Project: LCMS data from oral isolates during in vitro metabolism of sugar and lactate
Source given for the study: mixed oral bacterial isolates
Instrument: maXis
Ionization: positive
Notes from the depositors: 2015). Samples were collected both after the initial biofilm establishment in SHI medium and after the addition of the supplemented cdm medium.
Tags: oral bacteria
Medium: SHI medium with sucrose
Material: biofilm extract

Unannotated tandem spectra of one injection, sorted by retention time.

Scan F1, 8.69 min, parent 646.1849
strong (>30%): 644.0121 646.1909
medium (5-30%): 81.0852 197.0461 239.1099 300.2960 320.0953 387.1635 400.1228 417.1719 517.7905 526.1833 542.1432 544.1478 587.6071 604.1633 616.1784 617.2002 631.0504 631.1437 633.1844 644.1962

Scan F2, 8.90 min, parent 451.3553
strong (>30%): 187.0744 451.3528
medium (5-30%): 95.0871 136.9465 141.0689 145.1063 147.0456 164.9893 177.1208 185.0995 188.0791 191.1035 195.0791 199.0751 199.1137 213.0854 223.1051 237.1284 250.0773 309.9662 314.1096 398.4784

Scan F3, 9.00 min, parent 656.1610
strong (>30%): 557.1622 558.1652 616.1761 617.1769
medium (5-30%): 255.8376 512.1700 555.0821 614.1785 618.1748 619.1751 634.1899
weak (<5%): 441.1029 468.1195 492.1083 509.5237 559.1624 559.2346 561.3708 578.8845 616.2870 616.5092 618.5444

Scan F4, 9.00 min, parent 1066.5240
strong (>30%): 616.1745 617.1754
medium (5-30%): 230.9371 438.9221 558.1586 614.1614 616.2440 617.3633 628.2523 634.1653 673.1930 704.4889 714.0976 781.0682 830.6469 892.9841 896.5636 933.9372 945.3500 1046.6132 1050.3276 1063.5304

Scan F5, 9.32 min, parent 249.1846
strong (>30%): 193.1225 249.1853
medium (5-30%): 76.8862 117.0706 119.0447 124.0878 128.0626 137.0590 143.0852 147.1150 149.9860 165.1144 167.9129 175.1099 179.1318 185.9424 191.0238 194.1271 206.0365 228.9506 247.2592

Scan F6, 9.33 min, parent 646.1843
strong (>30%): 644.0065
medium (5-30%): 183.1179 321.0420 337.8249 472.8536 497.3298 517.1348 536.2212 542.1247 542.3099 571.0767 573.1593 580.7891 587.9059 589.1356 591.1314 601.1571 601.6885 616.2129 621.0681 644.1760 644.5040

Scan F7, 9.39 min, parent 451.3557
strong (>30%): 187.0750 199.0750 451.3568
medium (5-30%): 53.9986 128.0648 159.0754 167.0926 171.0798 172.0882 173.0579 184.0546 193.9886 197.0992 199.1079 200.0783 213.0889 223.1125 227.1060 240.1037 241.1274 264.0450 368.2808

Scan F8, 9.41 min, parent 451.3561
strong (>30%): 171.0749 187.0755 199.0758 451.3568
medium (5-30%): 105.0351 105.0524 133.0227 143.0876 159.0797 172.1273 173.0574 183.0804 185.0981 188.0771 197.0953 199.1108 209.0941 213.0948 219.1206 225.0899 228.1220 419.3102

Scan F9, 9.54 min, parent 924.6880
strong (>30%): 473.3358 922.0154
medium (5-30%): 184.0756 214.9243 253.0726 310.8663 371.2893 393.1553 434.3448 474.3395 566.9658 591.5748 617.1855 628.8752 674.4933 743.0757 789.9784 814.3312 841.0489 891.0367 922.1891 922.9941

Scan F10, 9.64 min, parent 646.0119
strong (>30%): 644.0077
medium (5-30%): 139.0551 203.2583 248.1634 277.1401 347.2577 351.1395 364.0284 365.3267 456.9359 476.3267 477.0732 485.5510 550.2733 562.7704 589.1501 602.8350 603.1571 613.8911 631.1603 643.5961 644.3931

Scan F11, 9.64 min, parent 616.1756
strong (>30%): 557.1622 616.1735
medium (5-30%): 498.1505 555.1613 556.1698 558.1659 559.1652 614.1801
weak (<5%): 160.9041 186.8271 269.9370 309.9872 375.1488 442.2768 495.0053 543.1446 544.1354 557.3156 573.1880 580.1429 598.1822 603.0400

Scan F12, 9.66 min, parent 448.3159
strong (>30%): 59.8904 171.0765 187.0741 193.0596 199.0753 213.0920 227.1027 423.3275 427.3182
medium (5-30%): 128.0604 131.0447 131.0811 181.0841 185.0938 197.0964 202.1065 325.2192 339.2440 353.2482 401.1335 408.3398 433.3427
